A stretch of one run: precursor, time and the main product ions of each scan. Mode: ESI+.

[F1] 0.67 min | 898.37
624.8476 | 23.6 / 626.8448 | 11.7 / 692.8346 | 30.6 / 694.8318 | 11.2 / 702.8634 | 6.3 / 760.8222 | 100.0 / 761.8259 | 9.1 / 762.8193 | 15.6 / 828.8096 | 26.1 / 830.8066 | 6.1

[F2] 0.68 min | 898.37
90.9765 | 25.9 / 158.9643 | 35.9 / 204.9572 | 2.8 / 216.9230 | 22.0 / 218.9201 | 4.6 / 226.9518 | 100.0 / 227.9553 | 2.5 / 272.9448 | 6.2 / 362.9265 | 4.4 / 430.9143 | 1.7

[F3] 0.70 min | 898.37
430.9140 | 7.2 / 624.8477 | 26.3 / 626.8447 | 13.3 / 692.8348 | 34.4 / 694.8325 | 15.3 / 702.8641 | 6.6 / 760.8223 | 100.0 / 761.8257 | 6.6 / 762.8194 | 18.4 / 828.8096 | 28.7

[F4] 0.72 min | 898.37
80.9477 | 3.5 / 90.9765 | 23.6 / 150.0140 | 5.7 / 158.9643 | 39.5 / 216.9230 | 39.0 / 218.9202 | 9.7 / 220.9349 | 3.6 / 226.9519 | 100.0 / 288.9225 | 4.9 / 352.8979 | 2.9

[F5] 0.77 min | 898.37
250.9783 | 3.2 / 427.1801 | 7.3 / 541.2601 | 9.6 / 569.2550 | 10.1 / 679.5209 | 3.2 / 773.3270 | 10.7 / 800.6357 | 4.2 / 801.3214 | 5.3 / 870.3793 | 100.0 / 871.3830 | 54.7

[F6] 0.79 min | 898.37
119.8796 | 10.1 / 172.1123 | 66.6 / 182.8355 | 10.3 / 231.0589 | 15.1 / 285.1058 | 11.2 / 359.1174 | 12.3 / 360.1009 | 25.3 / 427.1801 | 100.0 / 428.1834 | 16.6 / 541.2587 | 19.0

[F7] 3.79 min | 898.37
128.0662 | 11.9 / 152.0188 | 15.9 / 152.8428 | 14.3 / 183.9233 | 12.6 / 185.0204 | 13.1 / 197.8293 | 15.4 / 232.0923 | 15.4 / 244.0861 | 13.3 / 435.1782 | 100.0 / 436.1820 | 23.8

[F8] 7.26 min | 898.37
414.1577 | 33.9 / 479.2094 | 100.0 / 480.2124 | 30.2 / 743.2770 | 16.6 / 861.8595 | 13.5 / 862.8928 | 13.2 / 869.3948 | 25.7 / 870.3779 | 24.1 / 896.7502 | 74.7 / 896.7663 | 39.3

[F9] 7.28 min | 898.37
172.1123 | 1.7 / 412.1413 | 2.7 / 414.1571 | 44.6 / 415.1607 | 4.4 / 477.2475 | 2.3 / 479.2088 | 100.0 / 480.2118 | 13.8 / 743.2762 | 2.8 / 896.7679 | 1.7 / 898.3711 | 49.7

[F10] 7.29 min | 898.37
414.1570 | 48.7 / 415.1604 | 6.0 / 479.2088 | 100.0 / 480.2122 | 14.2 / 507.2038 | 3.2 / 743.2767 | 7.3 / 744.2806 | 2.3 / 870.3762 | 7.9 / 871.3798 | 4.4 / 880.3608 | 3.4

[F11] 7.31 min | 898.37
412.1415 | 1.3 / 414.1571 | 52.6 / 415.1602 | 4.1 / 477.2471 | 1.1 / 479.2088 | 100.0 / 480.2120 | 16.3 / 699.2131 | 1.1 / 743.2757 | 1.7 / 898.3712 | 45.8

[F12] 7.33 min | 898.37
414.1571 | 43.4 / 415.1604 | 4.6 / 479.2090 | 100.0 / 480.2122 | 12.2 / 507.2040 | 2.8 / 743.2769 | 6.6 / 778.2771 | 2.3 / 870.3765 | 7.7 / 871.3798 | 3.5 / 880.3608 | 4.9

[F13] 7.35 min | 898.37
412.1420 | 1.7 / 414.1571 | 49.1 / 415.1605 | 4.4 / 477.2469 | 1.1 / 479.2089 | 100.0 / 480.2116 | 11.4 / 699.2133 | 1.1 / 743.2766 | 2.2 / 898.3711 | 45.7

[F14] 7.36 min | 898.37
414.1573 | 54.1 / 415.1606 | 8.5 / 479.2092 | 100.0 / 480.2126 | 17.1 / 743.2769 | 8.4 / 870.3773 | 11.5 / 871.3803 | 6.7 / 880.3611 | 6.3 / 896.7509 | 8.1 / 896.7689 | 7.7

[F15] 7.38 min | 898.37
172.1123 | 9.0 / 279.0805 | 8.9 / 285.1065 | 9.0 / 414.1571 | 62.5 / 415.1606 | 12.9 / 479.2085 | 100.0 / 480.2121 | 17.0 / 743.2765 | 7.7 / 896.7511 | 10.9 / 898.3712 | 86.8

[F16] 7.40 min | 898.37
414.1576 | 36.5 / 479.2093 | 100.0 / 855.3665 | 70.9 / 870.3779 | 17.5 / 871.3810 | 14.3 / 879.2133 | 15.4 / 880.7181 | 14.0 / 882.8879 | 15.1 / 896.7501 | 89.5 / 896.7678 | 67.5

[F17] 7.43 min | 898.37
479.2094 | 9.6 / 834.3732 | 10.4 / 835.3775 | 4.9 / 844.3578 | 3.9 / 855.3660 | 100.0 / 862.3685 | 12.5 / 863.3597 | 3.7 / 871.3608 | 4.0 / 896.7504 | 16.7 / 896.7685 | 8.2

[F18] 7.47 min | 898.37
393.1593 | 21.8 / 414.1577 | 11.4 / 479.2094 | 17.6 / 834.3729 | 11.8 / 855.3661 | 100.0 / 862.3695 | 19.0 / 870.3792 | 10.1 / 871.3994 | 17.7 / 896.7503 | 40.5 / 896.7676 | 33.6

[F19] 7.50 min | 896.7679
279.0800 | 22.4 / 393.1595 | 57.3 / 479.2480 | 20.9 / 539.2438 | 20.8 / 855.3652 | 17.0 / 870.3796 | 33.8 / 871.4003 | 52.0 / 881.7199 | 15.4 / 881.8827 | 22.1 / 896.7679 | 100.0

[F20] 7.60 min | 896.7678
393.1593 | 28.3 / 414.1573 | 20.9 / 428.1732 | 19.8 / 431.1918 | 16.9 / 449.0796 | 17.0 / 463.1780 | 25.9 / 722.2794 | 22.5 / 834.3530 | 13.9 / 870.3795 | 21.6 / 896.7678 | 100.0

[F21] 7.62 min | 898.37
91.0581 | 11.9 / 147.1210 | 40.1 / 172.1124 | 53.8 / 184.0430 | 38.8 / 231.0591 | 11.8 / 235.0905 | 11.9 / 279.0803 | 60.2 / 285.1060 | 100.0 / 286.1094 | 8.8 / 302.1327 | 9.5

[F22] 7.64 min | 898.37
393.1595 | 92.4 / 394.1628 | 14.2 / 476.2412 | 25.3 / 651.2060 | 25.7 / 722.2796 | 100.0 / 723.2829 | 33.1 / 861.3431 | 57.0 / 862.3467 | 22.4 / 868.3931 | 90.4 / 869.3968 | 37.1

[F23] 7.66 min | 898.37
91.0582 | 9.4 / 147.1210 | 33.1 / 172.1124 | 37.9 / 184.0430 | 36.2 / 231.0591 | 12.8 / 235.0903 | 12.5 / 279.0803 | 65.5 / 285.1060 | 100.0 / 286.1094 | 14.1 / 302.1326 | 22.0

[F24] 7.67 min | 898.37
279.0801 | 15.7 / 393.1595 | 100.0 / 476.2412 | 24.2 / 651.2057 | 30.0 / 722.2794 | 97.8 / 723.2827 | 35.3 / 861.3429 | 51.4 / 862.3463 | 24.6 / 868.3928 | 95.4 / 869.3964 | 39.2

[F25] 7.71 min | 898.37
393.1595 | 83.5 / 722.2795 | 100.0 / 723.2830 | 39.6 / 861.3429 | 37.7 / 868.3929 | 44.5 / 882.8912 | 33.9 / 883.3937 | 36.2 / 887.3804 | 31.8 / 887.8842 | 33.8 / 896.7681 | 52.8

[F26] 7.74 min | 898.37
393.1594 | 74.7 / 722.2796 | 72.7 / 748.2589 | 44.3 / 882.8922 | 36.8 / 883.3942 | 33.3 / 887.3801 | 65.8 / 887.8828 | 52.7 / 888.3851 | 38.9 / 896.7507 | 62.2 / 896.7681 | 100.0

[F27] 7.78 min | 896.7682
393.1595 | 11.2 / 429.1574 | 13.1 / 722.2798 | 15.5 / 834.8041 | 9.2 / 865.3364 | 8.6 / 870.3810 | 10.0 / 882.3873 | 8.7 / 887.3802 | 13.2 / 887.8845 | 10.0 / 896.7682 | 100.0

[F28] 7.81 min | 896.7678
429.1573 | 40.7 / 463.1782 | 9.1 / 464.1845 | 10.2 / 758.2775 | 14.9 / 842.3482 | 8.7 / 864.8519 | 13.6 / 865.8506 | 9.1 / 870.3801 | 69.1 / 871.3840 | 22.7 / 896.7678 | 100.0

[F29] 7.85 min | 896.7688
429.1573 | 8.3 / 722.2789 | 9.2 / 740.3173 | 9.8 / 741.3098 | 12.9 / 741.3203 | 8.4 / 756.2996 | 13.8 / 842.3475 | 12.5 / 870.3796 | 68.4 / 871.3835 | 25.5 / 896.7688 | 100.0

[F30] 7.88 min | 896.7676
414.1576 | 7.8 / 722.2798 | 7.3 / 756.2999 | 13.6 / 842.3482 | 9.3 / 848.8570 | 9.9 / 866.8304 | 7.4 / 870.3795 | 84.4 / 871.3832 | 38.0 / 881.3483 | 8.2 / 896.7676 | 100.0

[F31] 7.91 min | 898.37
842.3484 | 10.8 / 861.2769 | 8.9 / 868.3644 | 12.0 / 869.3594 | 100.0 / 870.3635 | 43.2 / 870.3798 | 61.2 / 871.3673 | 9.9 / 871.3833 | 27.1 / 896.7511 | 35.4 / 896.7681 | 60.4

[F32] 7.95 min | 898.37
754.2852 | 28.2 / 861.2767 | 20.7 / 868.3644 | 100.0 / 869.3585 | 43.7 / 869.3682 | 45.6 / 870.3609 | 23.5 / 870.3805 | 18.0 / 871.3649 | 15.1 / 896.7512 | 44.4 / 896.7682 | 99.6

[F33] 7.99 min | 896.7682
393.1596 | 14.1 / 429.1575 | 13.6 / 583.8615 | 16.9 / 754.2844 | 16.7 / 853.3506 | 22.2 / 854.3559 | 13.1 / 868.3639 | 62.5 / 869.3679 | 44.2 / 870.3804 | 30.9 / 896.7682 | 100.0

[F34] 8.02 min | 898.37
429.1573 | 29.2 / 463.1781 | 6.4 / 772.3069 | 6.2 / 865.3369 | 11.3 / 869.3596 | 100.0 / 870.3631 | 41.8 / 870.3790 | 19.7 / 871.3830 | 8.2 / 895.7712 | 6.5 / 896.7686 | 7.1

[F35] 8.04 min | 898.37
172.1123 | 26.2 / 285.1060 | 5.1 / 360.1014 | 9.7 / 427.1803 | 48.4 / 429.1570 | 100.0 / 430.1600 | 8.4 / 432.1756 | 15.3 / 463.1777 | 53.0 / 464.1803 | 5.0 / 541.2588 | 7.3

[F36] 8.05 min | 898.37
427.1803 | 8.2 / 541.2597 | 9.5 / 542.2631 | 10.2 / 570.2577 | 5.0 / 774.3302 | 5.3 / 870.3798 | 7.6 / 871.3826 | 100.0 / 872.3768 | 22.4 / 872.3849 | 42.0 / 873.3789 | 10.2

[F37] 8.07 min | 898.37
170.0971 | 9.0 / 172.1125 | 75.2 / 173.1158 | 10.4 / 231.0592 | 10.9 / 285.1063 | 10.8 / 359.1180 | 15.5 / 360.1020 | 38.7 / 427.1805 | 100.0 / 428.1840 | 27.6 / 541.2598 | 12.0

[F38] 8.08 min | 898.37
427.1806 | 11.6 / 541.2603 | 19.4 / 542.2634 | 3.7 / 569.2552 | 9.6 / 671.3019 | 3.8 / 773.3274 | 8.7 / 870.3801 | 100.0 / 871.3832 | 58.1 / 872.3763 | 6.2 / 872.3862 | 9.7

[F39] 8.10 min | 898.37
170.0969 | 5.9 / 172.1125 | 56.2 / 173.1158 | 6.9 / 231.0591 | 7.9 / 285.1062 | 8.4 / 359.1179 | 12.8 / 360.1018 | 32.9 / 427.1805 | 100.0 / 428.1839 | 22.9 / 541.2596 | 13.0

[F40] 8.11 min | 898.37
427.1803 | 9.7 / 541.2599 | 14.2 / 542.2631 | 3.3 / 569.2548 | 7.8 / 671.3015 | 3.1 / 773.3268 | 6.4 / 870.3796 | 100.0 / 871.3827 | 54.4 / 872.3757 | 4.7 / 872.3859 | 7.0

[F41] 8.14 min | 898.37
427.1802 | 5.1 / 541.2596 | 10.4 / 542.2627 | 2.1 / 569.2545 | 6.4 / 773.3265 | 5.9 / 774.3298 | 2.1 / 801.3215 | 2.0 / 870.3793 | 100.0 / 871.3828 | 44.6 / 872.3857 | 3.3

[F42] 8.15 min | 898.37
170.0967 | 4.5 / 172.1123 | 47.7 / 173.1156 | 4.4 / 231.0589 | 5.9 / 285.1060 | 5.4 / 359.1173 | 9.1 / 360.1015 | 28.4 / 427.1801 | 100.0 / 428.1832 | 15.1 / 541.2589 | 11.4

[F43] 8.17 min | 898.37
427.1800 | 5.2 / 541.2594 | 10.8 / 542.2628 | 2.8 / 569.2542 | 6.9 / 773.3263 | 6.0 / 801.3212 | 2.2 / 870.3790 | 100.0 / 871.3825 | 43.1 / 872.3757 | 2.5 / 872.3851 | 3.2

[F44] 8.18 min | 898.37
170.0967 | 4.7 / 172.1122 | 47.2 / 173.1156 | 4.7 / 231.0589 | 6.2 / 285.1059 | 5.2 / 359.1173 | 8.9 / 360.1014 | 29.0 / 427.1800 | 100.0 / 428.1833 | 16.5 / 541.2589 | 12.3

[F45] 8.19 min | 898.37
427.1800 | 7.0 / 541.2592 | 10.7 / 542.2625 | 2.7 / 569.2540 | 6.5 / 671.3007 | 2.5 / 773.3261 | 6.5 / 799.3053 | 2.6 / 870.3787 | 100.0 / 871.3821 | 47.4 / 872.3851 | 2.6

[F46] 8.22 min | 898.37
427.1801 | 8.3 / 541.2593 | 14.1 / 569.2542 | 7.6 / 671.3009 | 2.8 / 773.3262 | 7.3 / 799.3054 | 2.9 / 870.3789 | 100.0 / 871.3821 | 51.6 / 872.3747 | 3.0 / 872.3855 | 4.6

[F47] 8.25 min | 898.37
427.1801 | 7.9 / 429.1570 | 3.3 / 541.2595 | 13.4 / 542.2626 | 2.9 / 569.2542 | 7.0 / 671.3010 | 3.0 / 773.3262 | 6.5 / 870.3790 | 100.0 / 871.3823 | 50.2 / 872.3854 | 3.6

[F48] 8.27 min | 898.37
170.0967 | 5.0 / 172.1123 | 47.3 / 173.1156 | 5.1 / 231.0589 | 6.8 / 285.1059 | 6.0 / 359.1174 | 11.6 / 360.1015 | 31.6 / 427.1801 | 100.0 / 428.1834 | 19.4 / 541.2591 | 14.4

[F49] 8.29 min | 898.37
427.1803 | 7.3 / 541.2596 | 12.1 / 542.2629 | 2.5 / 569.2545 | 6.1 / 671.3013 | 2.5 / 773.3265 | 6.7 / 799.3060 | 2.8 / 870.3793 | 100.0 / 871.3827 | 49.4 / 872.3857 | 2.3

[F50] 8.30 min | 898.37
170.0968 | 4.8 / 172.1123 | 45.9 / 173.1157 | 4.7 / 231.0590 | 6.9 / 285.1060 | 6.7 / 359.1175 | 10.4 / 360.1016 | 32.1 / 427.1802 | 100.0 / 428.1836 | 17.9 / 541.2592 | 13.1

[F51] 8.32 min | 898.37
427.1802 | 6.6 / 541.2596 | 12.2 / 542.2629 | 2.8 / 569.2546 | 6.0 / 671.3012 | 2.7 / 773.3263 | 6.3 / 870.3792 | 100.0 / 871.3826 | 48.2 / 895.7708 | 3.1 / 896.7677 | 4.1

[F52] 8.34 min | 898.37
170.0968 | 4.7 / 172.1124 | 47.3 / 173.1157 | 4.7 / 231.0591 | 6.0 / 285.1060 | 6.5 / 359.1175 | 8.3 / 360.1016 | 29.2 / 427.1802 | 100.0 / 428.1836 | 15.9 / 541.2593 | 12.3

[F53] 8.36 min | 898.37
427.1802 | 6.3 / 541.2596 | 11.3 / 569.2544 | 5.8 / 773.3265 | 6.2 / 774.3301 | 2.3 / 799.3060 | 2.5 / 870.3793 | 100.0 / 871.3829 | 45.8 / 895.7706 | 7.3 / 896.7682 | 7.1

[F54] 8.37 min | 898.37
172.1123 | 48.5 / 173.1157 | 4.6 / 184.0430 | 4.7 / 231.0590 | 5.0 / 285.1060 | 6.5 / 359.1174 | 7.9 / 360.1016 | 28.0 / 427.1802 | 100.0 / 428.1835 | 14.9 / 541.2592 | 12.1

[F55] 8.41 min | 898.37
170.0968 | 4.7 / 172.1123 | 47.2 / 184.0429 | 4.6 / 231.0591 | 5.2 / 285.1060 | 5.7 / 359.1174 | 7.0 / 360.1015 | 26.0 / 427.1802 | 100.0 / 428.1833 | 10.8 / 541.2590 | 11.0

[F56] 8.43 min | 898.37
427.1803 | 4.8 / 541.2598 | 9.8 / 569.2547 | 7.3 / 773.3267 | 5.4 / 801.3218 | 2.7 / 870.3796 | 100.0 / 871.3832 | 40.7 / 895.7712 | 7.4 / 895.7878 | 2.8 / 896.7683 | 11.8

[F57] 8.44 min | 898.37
170.0967 | 4.3 / 172.1122 | 46.4 / 231.0589 | 4.6 / 285.1060 | 5.1 / 359.1172 | 8.2 / 360.1013 | 27.0 / 427.1800 | 100.0 / 428.1832 | 12.0 / 541.2589 | 12.8 / 643.3054 | 4.2

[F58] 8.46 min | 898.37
427.1801 | 4.0 / 541.2596 | 10.9 / 569.2545 | 8.0 / 773.3263 | 6.9 / 801.3212 | 3.0 / 870.3792 | 100.0 / 871.3828 | 42.6 / 895.7705 | 5.0 / 895.7875 | 2.3 / 896.7680 | 8.7

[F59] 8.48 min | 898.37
172.1123 | 38.4 / 231.0590 | 3.9 / 285.1057 | 4.8 / 359.1172 | 6.0 / 360.1014 | 24.1 / 427.1800 | 100.0 / 428.1832 | 12.7 / 444.2063 | 3.6 / 541.2591 | 17.4 / 643.3055 | 3.8

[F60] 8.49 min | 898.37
427.1804 | 10.8 / 473.1973 | 5.3 / 541.2599 | 34.0 / 542.2632 | 6.9 / 569.2548 | 55.2 / 570.2581 | 18.5 / 773.3268 | 5.1 / 870.3796 | 100.0 / 871.3828 | 53.1 / 872.3860 | 6.6

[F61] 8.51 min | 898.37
172.1124 | 26.4 / 184.0430 | 4.2 / 285.1061 | 7.1 / 359.1178 | 5.4 / 360.1017 | 24.8 / 427.1804 | 100.0 / 428.1837 | 26.0 / 444.2068 | 7.6 / 541.2597 | 25.1 / 542.2628 | 5.7

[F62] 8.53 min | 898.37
427.1801 | 9.9 / 473.1970 | 5.4 / 541.2595 | 36.5 / 542.2627 | 7.4 / 569.2543 | 61.0 / 570.2576 | 20.1 / 801.3211 | 4.8 / 870.3790 | 100.0 / 871.3821 | 49.2 / 872.3854 | 6.4

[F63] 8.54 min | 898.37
172.1122 | 21.8 / 285.1058 | 4.8 / 359.1172 | 3.4 / 360.1013 | 21.7 / 427.1799 | 100.0 / 428.1833 | 19.3 / 444.2063 | 7.0 / 541.2591 | 28.1 / 542.2620 | 5.2 / 643.3055 | 4.3

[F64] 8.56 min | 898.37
427.1802 | 5.5 / 541.2595 | 25.2 / 542.2626 | 4.3 / 569.2543 | 43.3 / 570.2574 | 7.9 / 801.3212 | 5.2 / 870.3791 | 100.0 / 871.3826 | 41.1 / 895.7705 | 4.1 / 896.7679 | 5.3

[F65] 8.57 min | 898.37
172.1123 | 35.9 / 184.0430 | 3.9 / 231.0591 | 4.1 / 285.1062 | 4.2 / 360.1015 | 21.2 / 427.1802 | 100.0 / 428.1835 | 15.3 / 541.2593 | 16.5 / 542.2621 | 3.8 / 896.7675 | 4.4

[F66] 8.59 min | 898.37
427.1803 | 4.3 / 541.2599 | 13.4 / 569.2546 | 17.3 / 773.3270 | 4.5 / 870.3796 | 100.0 / 871.3832 | 42.2 / 895.7711 | 13.0 / 895.7875 | 8.2 / 896.7683 | 18.5 / 896.7874 | 4.1

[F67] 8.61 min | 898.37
172.1124 | 42.6 / 184.0429 | 4.1 / 285.1061 | 5.3 / 359.1174 | 6.7 / 360.1016 | 23.0 / 427.1803 | 100.0 / 428.1833 | 10.4 / 541.2591 | 14.2 / 895.7694 | 4.8 / 896.7672 | 5.0

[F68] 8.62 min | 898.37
427.1803 | 3.7 / 541.2597 | 11.2 / 569.2546 | 12.8 / 773.3267 | 5.4 / 870.3796 | 100.0 / 871.3831 | 38.0 / 895.7709 | 11.4 / 895.7872 | 7.0 / 896.7683 | 18.4 / 896.7871 | 4.7

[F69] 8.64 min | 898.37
172.1124 | 38.7 / 231.0591 | 4.9 / 285.1061 | 3.6 / 359.1176 | 6.4 / 360.1016 | 21.4 / 427.1803 | 100.0 / 428.1834 | 9.1 / 541.2590 | 15.0 / 643.3056 | 3.9 / 896.7677 | 5.5

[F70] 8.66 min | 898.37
427.1805 | 4.8 / 541.2599 | 13.6 / 569.2548 | 15.3 / 773.3267 | 6.0 / 866.4031 | 5.5 / 870.3798 | 100.0 / 870.4337 | 5.7 / 871.3832 | 43.9 / 896.7681 | 10.4 / 896.7868 | 3.7

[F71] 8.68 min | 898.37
170.0967 | 3.4 / 172.1124 | 41.8 / 231.0591 | 4.1 / 285.1064 | 3.7 / 359.1175 | 5.6 / 360.1015 | 20.1 / 427.1803 | 100.0 / 428.1833 | 9.5 / 541.2589 | 12.8 / 643.3058 | 4.6

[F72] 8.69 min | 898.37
427.1803 | 4.2 / 541.2599 | 10.6 / 542.2628 | 2.7 / 569.2548 | 11.5 / 773.3268 | 4.9 / 801.3216 | 2.7 / 870.3796 | 100.0 / 871.3829 | 43.7 / 896.7681 | 12.7 / 896.7847 | 5.6

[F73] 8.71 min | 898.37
172.1124 | 46.9 / 231.0591 | 4.4 / 269.0695 | 6.2 / 359.1175 | 6.9 / 360.1015 | 19.7 / 427.1803 | 100.0 / 428.1832 | 9.4 / 541.2589 | 13.2 / 643.3054 | 5.0 / 896.7683 | 5.6

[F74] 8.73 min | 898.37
541.2602 | 10.0 / 569.2552 | 9.6 / 773.3268 | 5.3 / 870.3799 | 100.0 / 871.3834 | 37.5 / 895.7714 | 9.5 / 895.7882 | 6.8 / 896.7684 | 16.9 / 896.7875 | 6.7 / 896.8055 | 5.0

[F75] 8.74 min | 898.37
172.1124 | 49.7 / 231.0591 | 6.1 / 269.0696 | 10.7 / 285.1060 | 5.2 / 359.1174 | 7.3 / 360.1014 | 22.6 / 427.1802 | 100.0 / 428.1834 | 7.8 / 541.2589 | 14.2 / 896.7673 | 9.3

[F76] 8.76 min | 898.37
541.2599 | 10.5 / 569.2546 | 9.3 / 773.3270 | 5.4 / 870.3798 | 100.0 / 871.3831 | 32.8 / 895.7706 | 9.6 / 895.7881 | 6.8 / 896.7682 | 21.8 / 896.7871 | 9.7 / 896.8036 | 4.5

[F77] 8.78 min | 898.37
172.1120 | 33.9 / 231.0586 | 5.1 / 269.0692 | 9.5 / 359.1172 | 7.3 / 360.1012 | 17.1 / 427.1801 | 100.0 / 428.1833 | 6.8 / 541.2587 | 13.1 / 643.3056 | 4.1 / 896.7700 | 6.2

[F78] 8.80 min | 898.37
541.2599 | 10.0 / 569.2545 | 10.5 / 773.3264 | 5.9 / 870.3794 | 100.0 / 871.3829 | 32.3 / 895.7713 | 11.8 / 895.7878 | 10.2 / 896.7679 | 27.0 / 896.7872 | 9.0 / 896.8052 | 6.0

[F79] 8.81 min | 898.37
172.1123 | 41.0 / 269.0692 | 10.0 / 359.1172 | 6.3 / 360.1012 | 20.2 / 427.1801 | 100.0 / 541.2585 | 13.0 / 895.7697 | 8.3 / 895.7877 | 9.1 / 896.7691 | 12.2 / 896.7872 | 7.7

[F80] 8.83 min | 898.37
541.2595 | 11.2 / 569.2544 | 10.4 / 773.3259 | 5.6 / 870.3790 | 100.0 / 871.3824 | 24.1 / 895.7706 | 21.6 / 895.7875 | 20.9 / 896.7678 | 33.9 / 896.7870 | 14.1 / 896.8047 | 7.2

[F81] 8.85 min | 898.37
91.0572 | 13.0 / 172.1122 | 54.4 / 269.0695 | 17.4 / 360.1014 | 22.8 / 427.1800 | 100.0 / 541.2585 | 13.9 / 895.7701 | 13.4 / 895.7873 | 12.5 / 896.7673 | 17.5 / 896.7859 | 11.6

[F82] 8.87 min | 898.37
541.2592 | 9.6 / 569.2540 | 10.1 / 850.8530 | 6.9 / 870.3789 | 100.0 / 871.3829 | 19.5 / 895.7706 | 19.3 / 895.7868 | 14.4 / 895.8074 | 7.2 / 896.7675 | 32.5 / 896.7868 | 15.0

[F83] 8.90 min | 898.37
541.2595 | 11.9 / 569.2543 | 10.6 / 850.8528 | 6.4 / 870.3790 | 100.0 / 871.3824 | 24.6 / 895.7704 | 21.3 / 895.7875 | 17.2 / 896.7678 | 34.1 / 896.7860 | 15.7 / 896.8048 | 7.3

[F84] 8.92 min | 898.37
91.0573 | 9.2 / 172.1123 | 47.5 / 360.1011 | 21.7 / 427.1801 | 100.0 / 428.1835 | 8.4 / 541.2588 | 12.8 / 895.7704 | 8.7 / 895.7869 | 14.0 / 896.7681 | 17.2 / 896.7867 | 9.7

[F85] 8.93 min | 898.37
541.2595 | 11.0 / 569.2546 | 10.5 / 773.3265 | 7.5 / 870.3793 | 100.0 / 871.3830 | 17.8 / 895.7709 | 18.2 / 895.7873 | 18.9 / 896.7682 | 44.7 / 896.7867 | 19.7 / 896.8051 | 8.2

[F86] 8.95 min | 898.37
91.0572 | 11.8 / 167.0556 | 8.1 / 172.1122 | 49.4 / 237.0796 | 10.8 / 360.1012 | 19.9 / 427.1799 | 100.0 / 541.2589 | 10.8 / 895.7870 | 8.7 / 896.7675 | 18.8 / 896.7857 | 10.8

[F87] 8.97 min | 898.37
541.2600 | 10.8 / 569.2548 | 12.3 / 816.1786 | 8.0 / 870.3796 | 100.0 / 871.3831 | 28.3 / 895.7707 | 8.5 / 895.7887 | 11.6 / 896.7682 | 33.6 / 896.7873 | 19.0 / 896.8056 | 6.9

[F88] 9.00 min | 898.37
541.2595 | 15.9 / 569.2544 | 11.2 / 773.3257 | 6.7 / 816.1771 | 8.9 / 817.1735 | 5.7 / 870.3792 | 100.0 / 871.3829 | 42.6 / 880.9187 | 6.4 / 896.7677 | 22.4 / 896.7872 | 6.1

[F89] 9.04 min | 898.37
445.0839 | 5.0 / 541.2599 | 14.3 / 569.2548 | 9.4 / 773.3269 | 5.5 / 816.1777 | 8.8 / 817.1737 | 7.9 / 870.3793 | 100.0 / 871.3830 | 50.0 / 896.7683 | 18.1 / 896.7840 | 10.2

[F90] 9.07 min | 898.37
541.2595 | 13.0 / 569.2548 | 12.6 / 671.2263 | 9.9 / 816.1778 | 12.4 / 817.1747 | 10.1 / 870.3792 | 100.0 / 871.3828 | 50.8 / 896.6367 | 8.3 / 896.7677 | 15.6 / 896.7844 | 11.9

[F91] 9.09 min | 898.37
91.0572 | 12.3 / 172.1123 | 59.5 / 237.0797 | 13.2 / 359.1177 | 9.9 / 360.1013 | 27.2 / 371.0650 | 17.2 / 427.1799 | 100.0 / 428.1832 | 11.6 / 541.2581 | 14.1 / 671.2247 | 21.7

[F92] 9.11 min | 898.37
445.0844 | 5.8 / 541.2595 | 10.0 / 569.2549 | 8.3 / 773.3264 | 7.3 / 816.1772 | 11.1 / 817.1746 | 7.0 / 870.3793 | 100.0 / 871.3830 | 36.4 / 896.7676 | 15.2 / 896.7877 | 11.9

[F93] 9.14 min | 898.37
427.1803 | 6.9 / 541.2599 | 10.2 / 569.2548 | 12.0 / 773.3265 | 7.7 / 816.1772 | 9.1 / 817.1747 | 8.1 / 870.3793 | 100.0 / 871.3828 | 40.6 / 896.7679 | 16.7 / 896.7869 | 10.1

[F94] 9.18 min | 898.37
427.1803 | 4.8 / 541.2594 | 9.4 / 569.2544 | 9.3 / 773.3264 | 6.6 / 816.1760 | 4.7 / 817.1743 | 4.6 / 870.3792 | 100.0 / 871.3824 | 38.7 / 896.7678 | 18.8 / 896.7849 | 12.9

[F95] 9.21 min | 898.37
541.2596 | 12.3 / 569.2544 | 11.2 / 773.3259 | 7.7 / 816.1779 | 4.4 / 850.8538 | 5.7 / 870.3790 | 100.0 / 871.3825 | 43.6 / 896.6357 | 6.1 / 896.7674 | 17.1 / 896.7848 | 16.2

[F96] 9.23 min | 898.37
172.1123 | 68.8 / 231.0591 | 7.8 / 285.1060 | 7.3 / 359.1173 | 7.6 / 360.1015 | 25.1 / 427.1799 | 100.0 / 428.1836 | 12.6 / 541.2586 | 14.4 / 896.7675 | 12.8 / 896.7834 | 8.4

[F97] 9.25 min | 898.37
427.1806 | 5.0 / 541.2598 | 14.0 / 569.2549 | 9.8 / 773.3265 | 5.4 / 801.3215 | 4.0 / 870.3793 | 100.0 / 871.3831 | 41.0 / 896.7680 | 22.3 / 896.7855 | 17.6 / 896.8057 | 4.3

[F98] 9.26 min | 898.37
91.0573 | 8.4 / 172.1123 | 61.3 / 231.0589 | 6.1 / 359.1175 | 8.3 / 360.1014 | 22.5 / 427.1799 | 100.0 / 428.1835 | 13.2 / 541.2587 | 13.2 / 896.7690 | 9.9 / 896.7853 | 7.9

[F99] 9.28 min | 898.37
541.2601 | 10.0 / 569.2550 | 8.4 / 773.3265 | 6.2 / 870.3794 | 100.0 / 871.3828 | 45.6 / 880.9196 | 8.2 / 881.9188 | 6.0 / 896.7690 | 16.6 / 896.7872 | 11.1 / 896.8051 | 4.9

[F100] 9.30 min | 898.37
91.0573 | 8.0 / 172.1124 | 57.1 / 231.0591 | 7.6 / 359.1180 | 8.3 / 360.1015 | 26.1 / 427.1802 | 100.0 / 428.1839 | 11.8 / 541.2585 | 16.4 / 643.3060 | 6.9 / 896.7679 | 9.2

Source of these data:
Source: Cyanobacteria
Acquired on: LTQ Orbitrap Elite
Preparation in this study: LTQ Orbitrap Elite, high-resolution Orbitrap readout; targeted and DDA MS2 and MS3 with HCD and CID fragmentation.
Material: toronamide
Run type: standard
Method: MS2 CID and HCD, 240K resolution
Title: Toronamide high-resolution MS2 and MS3
Repository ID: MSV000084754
